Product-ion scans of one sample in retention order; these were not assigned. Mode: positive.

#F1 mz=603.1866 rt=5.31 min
above 50% of base peak: [159.0439 191.0701]
10-50%: [189.0550 205.0497 231.0619 336.0991 345.0761 363.0863]
below 10%: [131.0491 183.8453 190.0614 199.0367 203.0706 303.0657 395.1099 492.0014]

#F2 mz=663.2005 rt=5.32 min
above 50% of base peak: [229.0469]
10-50%: [197.0210 198.0282 199.0367 231.0622 373.0685 405.0953 437.1203 455.1318]
below 10%: [191.0706 247.0583 377.0985 409.1245 423.1036 437.1909]

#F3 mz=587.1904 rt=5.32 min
above 50% of base peak: [159.0439 189.0543 191.0701]
10-50%: [363.1377 391.1328 419.1269 447.1212 587.1898]
below 10%: [119.0859 131.0490 140.0685 145.0287 145.0649 161.0594 203.0334 203.0705 229.0476 235.0750 261.0911 263.0696 289.0848 291.1022 293.1184 305.0799 306.0879 317.0800 319.0974 321.1153 333.0761 335.1432 347.0910 365.1016 379.1154 423.1577 451.1508 463.1144]

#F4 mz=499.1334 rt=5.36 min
above 50% of base peak: [261.0518]
10-50%: [191.0693 439.1086 467.1086]
below 10%: [159.0439 245.0210 435.0830 471.1736 499.1366]

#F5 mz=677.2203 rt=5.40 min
above 50% of base peak: [191.0700 229.0466 245.0784 437.1208]
10-50%: [159.0438 163.0754 197.0202 198.0288 199.0367 213.0530 217.0835 231.0624 373.0681 405.0949 451.1366 455.1329 469.1458]
below 10%: [177.0546 189.0539 190.0172 210.1339 247.0560 391.1154 419.1156 471.4036 638.5408]

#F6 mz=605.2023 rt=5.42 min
above 50% of base peak: [189.0543 191.0701]
10-50%: [159.0439 397.1263]
below 10%: [119.0859 131.0495 177.0542 365.1021 605.2030]

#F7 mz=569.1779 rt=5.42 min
above 50% of base peak: [189.0545]
10-50%: [199.0365 231.0627 345.1089]
below 10%: [203.0680 317.1147 333.1112 361.1032 495.1780 523.1728 537.1508 541.1825 569.1783]

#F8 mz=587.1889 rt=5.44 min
above 50% of base peak: [189.0544 381.1302]
10-50%: [159.0443 191.0701 199.0361 203.0690 225.1263 229.0467 231.0620 253.1214 307.1308 335.1250 353.1360 363.1195 379.1144 587.1882]
below 10%: [147.0436 161.0593 197.0204 202.0604 207.0641 217.0499 249.0918 263.0705 289.0844 291.1020 319.0959 321.1118 333.0750 337.1399 347.0915 349.1057 365.1023 523.1373 555.1625 559.1893]

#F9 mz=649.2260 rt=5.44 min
above 50% of base peak: [229.0468]
10-50%: [197.0214 231.0626 235.0944 373.0673 405.0954 437.1189]
below 10%: [81.9411 93.9793 103.0735 120.9036 191.0699 198.0293 199.0368 208.9665 233.1673 269.1574 439.2386 558.4044]

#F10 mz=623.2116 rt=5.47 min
above 50% of base peak: [177.0544 191.0700]
10-50%: [149.0595 159.0438 189.0544 365.1013 397.1280]
below 10%: [121.0648 175.0392 190.0615 207.0656 209.0801 347.0898]

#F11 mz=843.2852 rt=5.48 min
above 50% of base peak: [191.0701]
10-50%: [159.0438 189.0546 415.1374]
below 10%: [109.8538 291.1006 397.1274 617.0003 618.0384 668.7438 726.6376]

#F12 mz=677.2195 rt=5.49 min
above 50% of base peak: [245.0780]
10-50%: [191.0699 213.0517 217.0831 229.0468 437.1202 451.1357]
below 10%: [197.0208 198.0290 199.0363 231.0615 373.0687 391.1160 395.1466 405.0897 419.1106 423.1453 469.1458]

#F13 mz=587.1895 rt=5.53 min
above 50% of base peak: [189.0544]
10-50%: [159.0440 191.0701 203.0697 229.0470 347.0903 379.1157 587.1877]
below 10%: [129.0336 131.0489 147.0438 161.0601 167.0852 175.0383 177.0545 202.0606 207.0652 217.0497 231.0627 263.0697 291.1024 305.0810 305.1158 319.0948 321.1100 333.0763 351.1201 365.0986 381.1300 529.0903]

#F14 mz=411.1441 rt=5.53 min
above 50% of base peak: [189.0545 191.0699]
10-50%: [159.0440 259.0747 263.1065 287.0696 291.1016 319.0955 347.0913 351.1216]
below 10%: [103.0550 203.0702 203.0871 219.1172 231.0804 232.0879 247.1106 248.0832 275.1072 295.1336 323.1282 379.1190 411.1413]

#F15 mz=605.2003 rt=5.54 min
above 50% of base peak: [191.0701]
10-50%: [159.0438 189.0544]
below 10%: [177.0543 365.1015 397.1274]

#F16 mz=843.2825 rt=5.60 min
above 50% of base peak: [191.0698]
10-50%: [159.0441 189.0546]
below 10%: [96.0718 104.9549 147.0446 291.0999 319.0950 321.2341 397.1281 415.1372 682.7045]

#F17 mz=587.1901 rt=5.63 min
above 50% of base peak: [189.0544 191.0700]
10-50%: [159.0441 203.0701 217.0497 231.0618 319.0969 347.0908 351.1227 379.1170 587.1892]
below 10%: [159.0779 161.0584 198.0305 199.0359 207.0642 263.0728 278.7394 314.3228 321.1103 381.1290 397.1259]

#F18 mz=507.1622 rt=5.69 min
above 50% of base peak: [475.1353]
10-50%: [197.0207 229.0461 443.1098]

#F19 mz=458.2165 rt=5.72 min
above 50% of base peak: [191.0701 203.0700 349.1066]
10-50%: [163.0751 177.0546 223.0961 293.1165 321.1117 381.1326]
below 10%: [103.0544 131.0491 135.0804 159.0439 217.0490 233.0962 261.0912 273.0895 289.0853 317.0810]

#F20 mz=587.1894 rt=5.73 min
above 50% of base peak: [203.0700 217.0493]
10-50%: [159.0440 189.0543 191.0699 277.0854 288.0775 291.1018 315.0644 319.0960 320.1038 347.0906 351.1224 379.1172]
below 10%: [131.0494 161.0598 173.0596 190.0619 229.0472 249.0923 259.0758 263.0702 267.1022 287.0699 292.1093 295.0956 304.0741 305.0806 363.0840 365.1031 381.1311 523.1393]

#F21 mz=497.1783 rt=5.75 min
above 50% of base peak: [245.0781]
10-50%: [191.0701 213.0520 217.0832 451.1360]
below 10%: [159.0441 229.0467 259.0936 423.1416 465.1525]

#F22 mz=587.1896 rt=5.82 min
above 50% of base peak: [189.0545 391.1324 419.1268]
10-50%: [145.0281 159.0436 191.0701 199.0361 229.0466 231.0625 289.0846 306.0872 307.1266 335.1288 347.1449 363.1378 365.1016 379.1147 381.1306 447.1234]
below 10%: [161.0600 197.0219 203.0343 207.0804 225.1266 235.0757 253.1233 273.0924 305.0821 319.0976 320.1187 347.0933 348.1142 373.1230 377.1171 423.1617 451.1537]

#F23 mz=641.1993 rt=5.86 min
above 50% of base peak: [403.1146]
10-50%: [375.1193 386.1105 417.1303 609.1728 641.1954]
below 10%: [116.9369 134.8866 189.0544 385.1063 572.8579]

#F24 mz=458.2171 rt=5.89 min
above 50% of base peak: [203.0701 349.1067]
10-50%: [191.0701 223.0962 289.0854 293.1170 321.1115 381.1329]
below 10%: [131.0491 159.0441 163.0752 177.0543 217.0492 233.0963 261.0900 273.0903 307.0959 317.0803]

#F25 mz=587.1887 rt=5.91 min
above 50% of base peak: [189.0546 231.0626 381.1304]
10-50%: [159.0442 191.0703 199.0364 205.0854 225.1275 229.0476 253.1219 307.1306 335.1243 379.1146 587.1898]
below 10%: [139.9449 173.0594 197.0212 203.0697 217.0503 235.1116 347.0909 363.1215 391.3268 419.1299]

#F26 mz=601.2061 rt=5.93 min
above 50% of base peak: [191.0700]
10-50%: [159.0439 203.0699 379.1142]
below 10%: [106.8675 131.0497 189.0546 217.0492 243.0662 267.1049 291.1011 307.9277 319.0969 337.1856 347.0920 377.1021 393.1353 477.1312 553.9765 601.2008]

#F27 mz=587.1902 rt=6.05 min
above 50% of base peak: [189.0542]
10-50%: [191.0698 203.0701]
below 10%: [77.9920 129.0335 159.0445 180.1627 291.1027 309.8167 309.8519 333.0739 519.0832]

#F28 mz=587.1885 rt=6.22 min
above 50% of base peak: [229.0468 231.0625 335.1248 379.1147 381.1305]
10-50%: [197.0210 199.0363 253.1217 307.1301]
below 10%: [173.0571 189.0540 191.0703 198.0286 203.0674 213.0523 225.1273 228.0752 230.0547 235.1118 279.1360 281.1183 319.0944 351.1202 363.1188 587.1899]

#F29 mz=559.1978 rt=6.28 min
above 50% of base peak: [191.0702]
10-50%: [159.0438 309.1126]
below 10%: [95.0853 190.1558 196.1696 249.0910 257.8697 281.1165 309.8655 333.8186 337.1077 448.9052]

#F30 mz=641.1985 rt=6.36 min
above 50% of base peak: [403.1145]
10-50%: [374.1108 375.1206 581.1786]
below 10%: [120.0190 193.8706 343.0944 398.0503]

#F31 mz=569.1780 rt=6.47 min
above 50% of base peak: [363.1198]
10-50%: [189.0544 335.1251 569.1770]
below 10%: [173.0571 191.0700 228.0757 229.0465 303.0998 317.1167 345.1093 362.1119 379.1146]

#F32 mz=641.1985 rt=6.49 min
above 50% of base peak: [403.1153]
10-50%: [375.1205 581.1748]
below 10%: [217.0498 309.8540 336.8594 408.4667 609.1750]

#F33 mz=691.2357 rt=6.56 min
above 50% of base peak: [245.0781]
10-50%: [213.0519 217.0836 451.1358]
below 10%: [191.0700 229.0480 423.1437]

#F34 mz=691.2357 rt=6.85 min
above 50% of base peak: [191.0701 229.0466]
10-50%: [159.0436 197.0203 198.0282 199.0361 231.0632 437.1198 451.1363 469.1443]
below 10%: [131.0284 156.8035 163.0748 309.8341 309.8653 373.0679 391.1142 405.0948 419.1096 679.7349]

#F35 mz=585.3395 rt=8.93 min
above 50% of base peak: [231.0622 585.3367]
10-50%: [199.0362 377.2646]
below 10%: [82.0714 121.0649 124.0976 168.8415 277.1562 289.9325 309.8435 453.9130]

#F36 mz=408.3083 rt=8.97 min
above 50% of base peak: [81.0190 250.1771]
10-50%: [94.0266 136.0735 150.0887 164.1044 178.1203 192.1361 206.1512 221.1751 266.1725]
below 10%: [108.0420 205.9671 248.1620 250.2007 309.8411 309.8772 310.7705 406.2881]

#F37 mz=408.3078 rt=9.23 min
above 50% of base peak: [81.0190 250.1771]
10-50%: [94.0267 136.0735 150.0894 164.1048 178.1198 192.1358 206.1165 206.1523 220.1679 221.1748 266.1735]
below 10%: [80.0460 108.0422 122.0583 236.1633 248.1618 309.8444 309.8773]

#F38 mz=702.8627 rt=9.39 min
above 50% of base peak: [90.9771 158.9638 226.9511]
10-50%: [362.9250]
below 10%: [309.8752 514.6591]

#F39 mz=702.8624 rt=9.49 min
above 50% of base peak: [158.9640 226.9512]
10-50%: [90.9771 362.9245]
below 10%: [294.9388]

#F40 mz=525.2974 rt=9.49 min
above 50% of base peak: [321.1094 323.1253]
10-50%: [184.8891 252.8769]
below 10%: [150.0841 158.1227 320.8636 440.6643 525.2953]

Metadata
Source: Stachytarpheta cayennensis
Mass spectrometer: Q Exactive
Extract: methanol-water (4:1)
Latitude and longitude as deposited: 21.59 N, 157.96 W
Method: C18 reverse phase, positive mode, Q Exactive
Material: plant
Data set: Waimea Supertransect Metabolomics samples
